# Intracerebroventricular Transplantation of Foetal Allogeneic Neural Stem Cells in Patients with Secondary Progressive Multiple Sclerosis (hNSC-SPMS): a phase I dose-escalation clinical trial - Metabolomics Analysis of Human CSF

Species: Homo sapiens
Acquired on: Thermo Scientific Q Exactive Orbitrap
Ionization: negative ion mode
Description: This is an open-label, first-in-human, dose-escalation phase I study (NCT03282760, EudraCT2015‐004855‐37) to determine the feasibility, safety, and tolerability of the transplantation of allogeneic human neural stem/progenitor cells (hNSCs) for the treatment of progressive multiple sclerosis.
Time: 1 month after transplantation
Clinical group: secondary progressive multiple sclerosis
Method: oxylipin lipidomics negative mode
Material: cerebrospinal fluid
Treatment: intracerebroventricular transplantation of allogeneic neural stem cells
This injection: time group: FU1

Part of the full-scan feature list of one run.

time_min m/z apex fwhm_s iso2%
5.90 228.077 2.0e4 7 -
5.91 567.088 2.4e5 3 32
5.91 563.129 7.0e4 2 -
5.91 594.630 5.3e4 1 -
5.91 669.144 3.3e4 2 -
5.91 234.088 2.4e4 4 -
5.91 769.187 2.3e4 1 -
5.92 727.109 4.2e4 5 -
5.92 137.026 2.4e4 3 -
5.92 159.019 2.2e4 24 -
5.92 239.093 2.1e4 4 -
5.92 374.045 2.0e4 2 -
5.93 172.038 1.9e4 2 -
5.94 449.312 2.7e4 3 -
5.94 212.057 2.2e4 4 -
5.95 256.130 2.1e4 6 -
5.95 112.075 1.9e4 2 -
5.95 767.532 4.0e4 2 -
5.95 108.008 1.9e4 4 -
5.95 177.041 1.8e4 2 -
5.96 491.359 5.3e4 6 -
5.96 297.153 2.5e4 10 -
5.96 265.156 2.3e4 2 -
5.97 253.119 2.1e4 5 -
5.97 213.124 2.1e4 3 -
5.97 226.119 1.9e4 7 -
5.97 285.065 1.8e4 7 -
5.98 781.548 4.5e4 2 -
5.98 114.074 2.0e4 13 -
5.99 795.563 4.5e4 3 -
5.99 473.400 3.4e4 2 -
5.99 196.051 1.9e4 4 -
5.99 769.547 3.6e4 2 -
5.99 497.093 3.4e4 32 -
5.99 182.072 1.9e4 4 -
6.00 196.072 2.6e4 9 -
6.00 215.057 2.1e4 2 -
6.00 143.048 2.0e4 2 -
6.01 156.019 2.4e4 2 -
6.01 142.015 1.8e4 6 -
6.02 108.008 2.0e4 3 -
6.03 127.039 2.2e4 19 -
6.03 205.061 2.2e4 21 -
6.03 171.043 1.8e4 4 -
6.03 193.072 2.1e4 12 -
6.04 117.008 2.2e4 5 -
6.04 153.029 1.9e4 12 -
6.04 161.058 1.9e4 6 -
6.05 184.087 2.1e4 3 -
6.05 225.160 1.9e4 5 -
6.06 159.040 3.1e4 4 -
6.06 272.150 2.4e4 4 -
6.06 252.135 2.2e4 4 -
6.06 176.071 2.1e4 9 -
6.07 115.014 2.7e4 27 -
6.07 202.108 2.2e4 8 -
6.08 256.130 2.3e4 4 -
6.08 233.129 1.9e4 2 -
6.09 223.375 3.1e4 6 -
6.09 165.261 2.8e4 5 -
6.09 112.075 2.2e4 11 -
6.09 253.119 2.0e4 4 -
6.09 212.103 1.9e4 5 -
6.12 186.041 2.7e4 9 -
6.12 231.113 2.3e4 5 -
6.12 388.098 2.2e4 10 -
6.12 202.073 1.9e4 13 -
6.13 228.078 2.4e4 10 -
6.13 229.073 2.3e4 16 -
6.13 166.069 2.1e4 6 -
6.14 294.146 2.6e4 13 -
6.14 225.160 2.1e4 6 -
6.14 225.007 2.1e4 5 -
6.15 224.093 2.4e4 12 -
6.15 126.018 2.4e4 30 -
6.15 511.234 2.3e4 18 -
6.15 108.008 2.2e4 6 -
6.15 107.995 2.0e4 4 -
6.15 209.083 1.9e4 3 -
6.16 113.023 2.1e4 5 -
6.16 153.029 1.9e4 3 -
6.18 141.055 2.1e4 4 -
6.18 161.054 2.0e4 4 -
6.18 194.046 2.2e4 18 -
6.18 128.012 1.9e4 9 -
6.20 120.008 2.5e4 12 -
6.20 145.058 2.4e4 2 -
6.20 122.011 2.2e4 23 -
6.21 224.129 2.7e4 34 -
6.21 226.098 2.2e4 5 -
6.21 233.093 1.8e4 5 -
6.22 618.477 5.6e4 5 -
6.22 213.124 2.4e4 3 -
6.22 114.074 2.3e4 14 -
6.22 184.087 2.3e4 8 -
6.22 189.085 2.1e4 3 -
6.23 193.072 2.4e4 7 -
6.23 172.038 2.4e4 7 -
6.23 201.066 2.2e4 16 -
6.23 190.087 1.9e4 3 -
